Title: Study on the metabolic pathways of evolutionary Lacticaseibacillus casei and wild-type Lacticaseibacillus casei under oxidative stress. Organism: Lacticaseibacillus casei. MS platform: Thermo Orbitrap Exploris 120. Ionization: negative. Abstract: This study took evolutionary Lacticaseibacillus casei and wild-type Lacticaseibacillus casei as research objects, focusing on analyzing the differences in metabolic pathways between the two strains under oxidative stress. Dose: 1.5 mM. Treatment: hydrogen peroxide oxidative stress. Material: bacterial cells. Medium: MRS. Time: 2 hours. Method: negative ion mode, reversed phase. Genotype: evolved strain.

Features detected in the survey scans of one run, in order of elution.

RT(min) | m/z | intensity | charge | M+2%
3.15 | 548.2728 | 3.8e5 | - | -
3.15 | 614.2798 | 3.3e6 | 1 | 5
3.15 | 841.3779 | 2.2e6 | 2 | -
3.15 | 682.2585 | 1.9e6 | 1 | 8
3.15 | 288.1568 | 1.6e6 | 1 | -
3.15 | 373.2089 | 9.4e5 | 1 | -
3.15 | 263.0807 | 9.1e5 | - | -
3.15 | 560.2618 | 6.6e5 | - | -
3.15 | 552.2429 | 5.8e5 | - | -
3.15 | 324.1305 | 5.8e5 | - | -
3.15 | 334.1413 | 5.2e5 | - | -
3.15 | 515.2478 | 4.0e5 | - | -
3.15 | 837.4124 | 3.9e5 | 1 | -
3.15 | 332.1832 | 3.8e5 | - | -
3.16 | 161.0821 | 1.1e6 | - | -
3.16 | 541.2269 | 7.4e5 | - | -
3.16 | 292.1306 | 6.0e5 | - | -
3.16 | 629.2796 | 5.9e5 | 1 | -
3.16 | 728.3626 | 5.4e5 | - | -
3.16 | 668.2909 | 4.2e5 | 1 | -
3.16 | 273.1094 | 4.2e5 | - | -
3.16 | 660.3126 | 4.1e5 | 2 | -
3.16 | 500.2363 | 4.1e5 | - | -
3.16 | 443.2339 | 4.0e5 | - | -
3.16 | 762.3504 | 2.6e6 | 1 | 16
3.16 | 341.1831 | 2.5e6 | 1 | -
3.16 | 638.2803 | 2.1e6 | 1 | -
3.16 | 965.4712 | 2.1e6 | 1 | 17
3.16 | 378.1673 | 1.2e6 | 1 | -
3.16 | 251.1040 | 1.0e6 | - | -
3.16 | 460.2052 | 9.1e5 | 1 | -
3.16 | 470.1905 | 8.5e5 | - | -
3.16 | 470.2626 | 6.9e5 | - | -
3.16 | 420.1417 | 6.6e5 | - | -
3.16 | 235.1090 | 6.0e5 | - | -
3.16 | 265.1197 | 4.9e5 | - | -
3.16 | 589.2605 | 4.5e5 | 2 | -
3.16 | 312.1931 | 3.8e5 | - | -
3.17 | 316.1517 | 2.9e6 | - | -
3.17 | 409.2459 | 1.9e6 | 1 | -
3.17 | 426.2360 | 1.8e6 | 1 | -
3.17 | 342.1308 | 1.2e6 | - | -
3.17 | 412.1841 | 7.1e5 | - | -
3.17 | 484.2064 | 6.0e5 | - | -
3.17 | 993.4670 | 5.1e5 | 1 | 28
3.17 | 815.3673 | 4.7e5 | 2 | -
3.17 | 634.2483 | 4.6e5 | - | -
3.17 | 882.4059 | 4.2e5 | 1 | -
3.17 | 959.4219 | 3.9e5 | 1 | -
3.17 | 937.9132 | 1.6e6 | 2 | -
3.17 | 385.1731 | 9.3e5 | 1 | -
3.17 | 855.3867 | 8.1e5 | 1 | -
3.17 | 835.3591 | 7.9e5 | 1 | -
3.17 | 459.2469 | 4.9e5 | - | -
3.17 | 814.3601 | 4.0e5 | - | -
3.18 | 388.1728 | 1.9e6 | 1 | -
3.18 | 784.3492 | 1.6e6 | 1 | -
3.18 | 336.1204 | 1.0e6 | - | -
3.18 | 679.3064 | 8.9e5 | 1 | -
3.18 | 457.2293 | 8.8e5 | - | -
3.18 | 697.3173 | 7.4e5 | 1 | -
3.18 | 386.2044 | 5.9e5 | - | -
3.18 | 569.2583 | 2.5e6 | 1 | -
3.18 | 389.0728 | 9.4e5 | - | -
3.18 | 577.2267 | 8.9e5 | 1 | -
3.18 | 431.1788 | 7.5e5 | - | -
3.18 | 807.4018 | 7.5e5 | - | -
3.18 | 682.3544 | 6.7e5 | - | -
3.18 | 316.1881 | 5.7e5 | - | -
3.18 | 408.1416 | 5.2e5 | - | -
3.18 | 393.1413 | 5.0e5 | - | -
3.18 | 587.2690 | 4.9e5 | - | -
3.18 | 612.3001 | 4.7e5 | - | -
3.19 | 502.2160 | 2.4e6 | 1 | -
3.19 | 484.2417 | 1.9e6 | 1 | -
3.19 | 344.1828 | 1.4e6 | - | -
3.19 | 829.3706 | 1.3e6 | 1 | 22
3.19 | 278.1150 | 1.2e6 | - | -
3.19 | 469.2420 | 1.2e6 | 1 | -
3.19 | 543.2430 | 1.2e6 | - | -
3.19 | 556.2613 | 1.0e6 | - | -
3.19 | 903.3862 | 9.6e5 | 1 | 22
3.19 | 710.3493 | 9.5e5 | - | -
3.19 | 427.2202 | 9.3e5 | - | -
3.19 | 920.4135 | 8.1e5 | 1 | 22
3.19 | 360.1777 | 8.1e5 | - | -
3.19 | 344.2191 | 6.3e5 | - | -
3.19 | 881.4017 | 5.2e5 | - | -
3.19 | 584.3044 | 5.1e5 | - | -
3.19 | 622.3222 | 4.4e5 | 1 | -
3.19 | 808.3917 | 4.0e5 | - | -
3.19 | 329.1831 | 4.0e5 | - | -
3.19 | 784.1511 | 3.4e6 | 1 | 10
3.19 | 208.0617 | 3.2e6 | 1 | -
3.19 | 366.1310 | 1.5e6 | 1 | -
3.19 | 260.1043 | 1.0e6 | - | -
3.19 | 711.3300 | 9.5e5 | 1 | -
3.19 | 671.3021 | 9.4e5 | 1 | -
3.19 | 391.2094 | 6.0e5 | - | -
3.20 | 495.2578 | 7.3e5 | - | -
3.20 | 978.4549 | 6.9e5 | 1 | -
3.20 | 308.1256 | 5.6e5 | - | -
3.20 | 358.1985 | 5.3e5 | - | -
3.20 | 688.3137 | 4.6e5 | - | -
3.20 | 369.1782 | 2.6e6 | 1 | -
3.20 | 449.2045 | 2.5e6 | 1 | -
3.20 | 328.1518 | 2.3e6 | 1 | -
3.20 | 259.1302 | 1.9e6 | 1 | -
3.20 | 632.2693 | 9.5e5 | 1 | -
3.20 | 298.1412 | 8.1e5 | - | -
3.20 | 555.2791 | 5.8e5 | - | -
3.20 | 783.3541 | 4.7e5 | - | -
3.20 | 391.1390 | 4.1e5 | - | -
3.21 | 376.1880 | 1.1e6 | 1 | -
3.21 | 664.2687 | 7.9e5 | 1 | -
3.21 | 293.1146 | 5.0e5 | - | -
3.21 | 542.2141 | 4.6e5 | - | -
3.21 | 293.1510 | 4.2e5 | - | -
3.21 | 651.2553 | 4.0e5 | - | -
3.21 | 559.6852 | 3.9e5 | 2 | -
3.21 | 604.2474 | 1.6e6 | - | -
3.21 | 608.3058 | 1.3e6 | 1 | -
3.21 | 885.9025 | 1.2e6 | 2 | -
3.21 | 628.2931 | 1.1e6 | 1 | -
3.21 | 627.3119 | 8.5e5 | - | -
3.21 | 322.1413 | 6.0e5 | - | -
3.21 | 544.2645 | 5.9e5 | - | -
3.21 | 598.2849 | 5.8e5 | - | -
3.21 | 560.2398 | 5.7e5 | 1 | -
3.21 | 470.2262 | 1.4e6 | 1 | -
3.21 | 786.3659 | 9.0e5 | 1 | -
3.21 | 735.2256 | 6.8e5 | 1 | -
3.21 | 718.8204 | 6.8e5 | 2 | -
3.21 | 862.8621 | 4.5e5 | 2 | -
3.21 | 675.2824 | 4.1e5 | - | -
3.22 | 541.2626 | 1.7e6 | 1 | -
3.22 | 229.1559 | 1.5e6 | 1 | -
3.22 | 693.3227 | 1.2e6 | 1 | -
3.22 | 604.2776 | 1.2e6 | 1 | -
3.22 | 729.3442 | 6.3e5 | 1 | -
3.22 | 397.2459 | 4.9e5 | - | -
3.22 | 387.2251 | 4.9e5 | - | -
3.22 | 601.3024 | 4.8e5 | - | -
3.22 | 393.1894 | 3.9e5 | - | -
3.22 | 540.7771 | 3.8e5 | - | -
3.22 | 445.1952 | 3.8e5 | - | -
3.22 | 279.0989 | 2.2e6 | 1 | -
3.22 | 343.1987 | 1.2e6 | 1 | -
3.22 | 372.2141 | 1.1e6 | - | -
3.22 | 261.0883 | 1.1e6 | - | -
3.22 | 474.2211 | 1.0e6 | - | -
3.22 | 691.3063 | 7.0e5 | 1 | -
3.22 | 527.2472 | 7.0e5 | 1 | -
3.22 | 274.1200 | 6.8e5 | - | -
3.22 | 201.1246 | 5.9e5 | - | -
3.22 | 685.3147 | 5.2e5 | 1 | -
3.22 | 483.2573 | 5.2e5 | - | -
3.22 | 600.3006 | 4.4e5 | - | -
3.22 | 612.2642 | 4.2e5 | - | -
3.22 | 431.2147 | 4.2e5 | - | -
3.22 | 388.1551 | 4.1e5 | - | -
3.23 | 691.2354 | 2.7e6 | 1 | 6
3.23 | 456.2467 | 2.1e6 | 1 | -
3.23 | 550.2507 | 6.6e5 | 2 | -
3.23 | 596.2726 | 5.8e5 | 2 | -
3.23 | 443.1930 | 5.5e5 | - | -
3.23 | 712.3073 | 4.6e5 | 2 | -
3.23 | 802.8665 | 3.8e5 | 2 | -
3.23 | 356.1464 | 2.6e6 | 1 | -
3.23 | 454.2307 | 7.6e5 | 1 | -
3.23 | 614.3519 | 6.5e5 | - | -
3.23 | 778.3452 | 6.4e5 | 1 | -
3.23 | 556.2745 | 5.1e5 | - | -
3.23 | 459.2101 | 4.8e5 | - | -
3.23 | 677.3634 | 4.6e5 | 1 | -
3.24 | 369.2144 | 2.0e6 | 1 | -
3.24 | 509.2732 | 1.9e6 | 1 | -
3.24 | 633.2902 | 1.8e6 | 1 | -
3.24 | 608.2247 | 1.0e6 | 1 | -
3.24 | 495.2228 | 7.2e5 | 1 | -
3.24 | 569.2944 | 2.8e6 | 1 | -
3.24 | 884.4016 | 2.5e6 | 1 | -
3.24 | 355.1987 | 2.1e6 | 1 | -
3.24 | 754.3763 | 5.1e5 | - | -
3.24 | 553.2996 | 4.1e5 | - | -
3.25 | 475.2234 | 3.3e6 | 1 | -
3.25 | 222.0773 | 2.1e6 | - | -
3.25 | 209.0456 | 6.8e5 | - | -
3.25 | 156.1031 | 6.7e5 | - | -
3.25 | 809.8781 | 6.6e5 | 2 | -
3.25 | 679.3419 | 5.7e5 | 1 | -
3.25 | 344.2190 | 4.7e5 | - | -
3.25 | 437.1794 | 4.2e5 | - | -
3.25 | 284.1617 | 2.1e6 | 1 | -
3.25 | 158.0824 | 1.8e6 | - | -
3.25 | 246.1348 | 1.0e6 | - | -
3.25 | 350.1357 | 9.9e5 | 1 | -
3.25 | 552.2313 | 9.1e5 | 1 | -
3.25 | 314.1725 | 5.7e5 | - | -
3.25 | 320.1617 | 4.8e5 | - | -
3.25 | 901.4058 | 4.5e5 | 2 | -
3.25 | 866.3758 | 4.3e5 | 2 | -
3.25 | 804.3640 | 4.0e5 | 1 | -
3.26 | 812.3806 | 1.1e6 | 1 | -
3.26 | 284.1254 | 8.8e5 | - | -
3.26 | 457.1945 | 7.3e5 | 1 | -
3.26 | 407.1567 | 5.8e5 | - | -
3.26 | 401.2045 | 5.4e5 | - | -
3.26 | 380.1463 | 5.1e5 | - | -
3.26 | 656.3628 | 5.0e5 | - | -
3.26 | 663.3005 | 1.4e6 | 1 | -
3.26 | 844.8659 | 1.2e6 | 1 | -
3.26 | 657.2739 | 6.1e5 | 2 | -
3.26 | 292.1305 | 5.7e5 | - | -
3.26 | 509.2378 | 4.2e5 | - | -
3.27 | 640.2957 | 3.0e6 | 1 | -
3.27 | 364.1281 | 1.8e6 | 1 | 30
3.27 | 298.1774 | 1.0e6 | 1 | -
3.27 | 585.2533 | 7.0e5 | 1 | -
3.27 | 751.3277 | 6.5e5 | 1 | -
3.27 | 934.4665 | 6.5e5 | 1 | -
3.27 | 719.3058 | 4.1e5 | 2 | -
3.27 | 71.3683 | 3.8e5 | - | -
3.27 | 369.1780 | 1.5e6 | 1 | -
3.27 | 596.3052 | 1.4e6 | 1 | -
3.27 | 303.0624 | 1.4e6 | 1 | -
3.27 | 499.2162 | 8.6e5 | 1 | -
3.27 | 780.8523 | 5.4e5 | 2 | -
3.27 | 457.2425 | 4.7e5 | - | -
3.27 | 566.2942 | 4.1e5 | - | -
3.27 | 74.7046 | 3.9e5 | - | -
3.27 | 188.0929 | 3.8e5 | - | -
3.28 | 638.2795 | 1.5e6 | 2 | -
3.28 | 997.4605 | 1.2e6 | 1 | 19
3.28 | 385.2092 | 9.0e5 | 1 | -
3.28 | 336.1203 | 8.6e5 | 1 | -
3.28 | 415.2200 | 7.6e5 | 1 | -
3.28 | 413.2042 | 7.0e5 | 1 | -
3.28 | 864.4598 | 6.6e5 | 1 | -
3.28 | 371.1574 | 3.8e5 | - | -
3.28 | 426.1994 | 1.2e6 | 1 | -
3.28 | 833.4190 | 9.8e5 | 1 | -
3.28 | 954.4579 | 9.2e5 | 1 | -
3.28 | 513.2679 | 7.0e5 | 1 | -
3.28 | 397.2213 | 4.5e5 | - | -
3.28 | 78.1456 | 4.2e5 | - | -
3.28 | 580.3104 | 2.9e6 | 1 | -
3.28 | 472.2417 | 2.8e6 | 1 | -
3.28 | 776.3959 | 1.4e6 | 1 | 12
3.28 | 829.3868 | 8.0e5 | 1 | -
3.28 | 365.1567 | 7.2e5 | - | -
3.28 | 900.9513 | 5.5e5 | 2 | -
3.28 | 539.2480 | 4.6e5 | - | -
3.28 | 594.3264 | 4.5e5 | - | -
3.28 | 498.2212 | 4.3e5 | - | -
3.28 | 470.2612 | 4.1e5 | - | -
3.29 | 877.4438 | 2.8e6 | 1 | 15
3.29 | 326.2087 | 2.1e6 | 1 | -
3.29 | 308.1353 | 7.9e5 | - | -
3.29 | 551.2839 | 6.3e5 | 1 | -
3.29 | 371.2663 | 6.0e5 | - | -
3.29 | 729.3942 | 5.2e5 | 1 | -
3.29 | 852.8641 | 4.9e5 | 2 | -
3.29 | 263.1407 | 4.9e5 | - | -
3.29 | 656.2913 | 4.6e5 | - | -
3.29 | 523.2525 | 4.6e5 | - | -
3.29 | 567.2405 | 4.2e5 | - | -
3.29 | 468.2831 | 4.1e5 | - | -
3.29 | 600.2642 | 3.9e5 | - | -
3.29 | 953.4672 | 3.8e5 | 2 | -
3.29 | 628.3109 | 1.3e6 | 1 | 13
3.29 | 514.2159 | 8.5e5 | 1 | -
3.29 | 518.2255 | 3.9e5 | - | -
3.30 | 667.3424 | 2.0e6 | 1 | -
3.30 | 343.1986 | 1.7e6 | 1 | -
3.30 | 738.3797 | 1.2e6 | 1 | -
3.30 | 314.2088 | 1.1e6 | 1 | -
3.30 | 216.0878 | 1.0e6 | - | -
3.30 | 448.2301 | 9.6e5 | 1 | -
3.30 | 330.2036 | 7.7e5 | - | -
3.30 | 473.2253 | 5.3e5 | - | -
3.30 | 867.4230 | 5.0e5 | 1 | -
3.30 | 622.3210 | 4.3e5 | - | -
3.30 | 315.0658 | 4.2e5 | - | -
3.30 | 230.1148 | 4.0e5 | - | -
3.30 | 451.1473 | 1.9e6 | 1 | 13
3.30 | 741.3422 | 1.2e6 | 1 | -
3.30 | 683.3711 | 1.1e6 | 1 | -
3.30 | 716.3498 | 6.6e5 | 1 | 53
3.30 | 667.3057 | 6.4e5 | 1 | -
3.30 | 754.3390 | 5.8e5 | 1 | -
3.30 | 350.1721 | 5.3e5 | - | -
3.30 | 901.4030 | 5.2e5 | 1 | -
3.30 | 403.1723 | 4.7e5 | - | -
3.30 | 989.5085 | 4.7e5 | 1 | -
3.30 | 660.3217 | 4.6e5 | - | -
3.30 | 801.8943 | 4.6e5 | 2 | -
3.30 | 438.2360 | 4.3e5 | - | -
3.30 | 627.2635 | 3.8e5 | - | -
3.31 | 381.1779 | 2.8e6 | 1 | -
3.31 | 440.2516 | 1.9e6 | 1 | -
3.31 | 722.3005 | 1.7e6 | 1 | -
3.31 | 240.1355 | 9.8e5 | - | -
3.31 | 836.8688 | 6.3e5 | 2 | -
3.31 | 995.9554 | 5.8e5 | 2 | -
3.31 | 571.2738 | 5.6e5 | - | -
3.31 | 429.1994 | 5.1e5 | - | -
3.31 | 796.3854 | 4.3e5 | 1 | -
3.31 | 528.2319 | 4.3e5 | - | -
3.31 | 399.2250 | 4.2e5 | - | -
3.31 | 411.1888 | 3.9e5 | - | -
3.31 | 293.1144 | 2.8e6 | 1 | -
3.31 | 862.4437 | 2.4e6 | 1 | 13
3.31 | 452.2153 | 1.8e6 | - | -
3.31 | 342.1669 | 1.7e6 | 1 | -
3.31 | 455.0976 | 7.1e5 | - | -
3.31 | 517.2421 | 6.3e5 | - | -
3.31 | 290.1149 | 5.7e5 | - | -
3.31 | 215.1038 | 5.3e5 | - | -
3.31 | 717.8363 | 5.0e5 | 2 | -
3.31 | 771.3722 | 4.5e5 | 1 | -
3.32 | 425.2048 | 2.4e6 | 1 | -
3.32 | 322.1540 | 1.6e6 | 1 | -
3.32 | 447.2250 | 8.4e5 | - | -
3.32 | 853.4084 | 5.5e5 | 1 | -
3.32 | 452.2504 | 4.0e5 | - | -
3.32 | 573.3614 | 3.8e5 | - | -
3.32 | 370.1620 | 3.3e6 | 1 | -
3.32 | 298.1410 | 3.2e6 | 1 | -
3.32 | 624.3367 | 1.6e6 | 1 | -
3.32 | 714.3317 | 6.2e5 | - | -
3.32 | 689.2907 | 4.8e5 | - | -
3.32 | 334.1176 | 4.2e5 | - | -
3.33 | 810.4016 | 8.6e5 | 1 | -
3.33 | 740.3585 | 8.1e5 | - | -
3.33 | 444.2462 | 4.2e5 | - | -
3.33 | 618.2909 | 3.8e5 | - | -
3.33 | 324.1570 | 3.0e6 | 1 | -
3.33 | 546.7348 | 2.4e6 | 2 | -
3.33 | 243.1715 | 1.8e6 | 1 | -
3.33 | 322.1146 | 9.7e5 | - | -
3.33 | 786.4016 | 9.5e5 | 1 | -
3.33 | 651.2558 | 8.5e5 | - | -
3.33 | 739.3630 | 8.4e5 | - | -
3.33 | 314.1359 | 7.5e5 | - | -
3.33 | 499.2033 | 6.2e5 | - | -
3.33 | 449.2041 | 5.0e5 | - | -
3.33 | 433.1364 | 4.7e5 | - | -
3.33 | 709.3536 | 4.2e5 | - | -
3.33 | 75.7069 | 3.8e5 | - | -
3.34 | 284.1254 | 1.2e6 | 1 | -
3.34 | 553.2632 | 6.6e5 | 1 | -
3.34 | 573.3258 | 6.0e5 | 1 | -
3.34 | 371.1561 | 4.4e5 | - | -
3.34 | 235.1089 | 4.1e5 | - | -
3.34 | 523.2170 | 3.9e5 | - | -
3.34 | 356.1463 | 1.3e6 | 1 | -
3.34 | 252.0879 | 1.2e6 | 1 | -
3.34 | 611.2679 | 7.3e5 | 1 | -
3.34 | 612.3001 | 6.2e5 | - | -
3.34 | 470.1906 | 4.6e5 | - | -
3.34 | 445.2306 | 4.5e5 | 1 | -
3.35 | 744.3403 | 3.0e6 | 1 | 12
3.35 | 260.1042 | 2.3e6 | 1 | -
3.35 | 655.3426 | 7.6e5 | - | -
3.35 | 287.1250 | 6.8e5 | - | -
3.35 | 539.2840 | 6.2e5 | - | -
3.35 | 187.0725 | 5.4e5 | - | -
3.35 | 752.3957 | 4.9e5 | 1 | -
3.35 | 230.1147 | 4.1e5 | - | -
3.35 | 509.2732 | 1.3e6 | 1 | -
3.35 | 551.3203 | 1.2e6 | 1 | -
3.35 | 869.4393 | 1.2e6 | 1 | 13
3.35 | 596.2694 | 1.2e6 | 1 | -
3.35 | 802.9069 | 9.5e5 | 2 | -
3.35 | 175.0613 | 8.2e5 | - | -
3.35 | 919.9187 | 5.8e5 | 2 | -
3.35 | 293.1510 | 5.3e5 | - | -
3.35 | 388.1512 | 4.6e5 | - | -
3.35 | 606.3258 | 4.4e5 | - | -
3.36 | 632.2692 | 3.1e6 | 1 | -
3.36 | 330.2036 | 2.8e6 | 1 | -
3.36 | 693.3220 | 1.9e6 | 1 | -
3.36 | 299.1152 | 8.8e5 | 1 | -
3.36 | 804.3543 | 8.4e5 | 1 | -
3.36 | 433.2107 | 8.1e5 | - | -
3.36 | 325.1195 | 6.8e5 | - | -
3.36 | 528.2669 | 4.0e5 | - | -
3.36 | 366.1801 | 4.0e5 | - | -
3.36 | 557.2946 | 7.0e5 | - | -
3.36 | 509.2380 | 5.1e5 | - | -
3.36 | 350.1721 | 4.6e5 | - | -
3.36 | 274.1200 | 4.5e5 | - | -
3.36 | 834.3919 | 4.2e5 | - | -
3.36 | 834.9236 | 3.8e5 | 2 | -
3.36 | 765.3434 | 3.8e5 | - | -
3.36 | 443.1785 | 2.9e6 | 1 | -
3.36 | 555.3158 | 1.8e6 | 1 | -
3.36 | 271.1664 | 1.8e6 | 1 | -
3.36 | 344.1827 | 1.8e6 | 1 | -
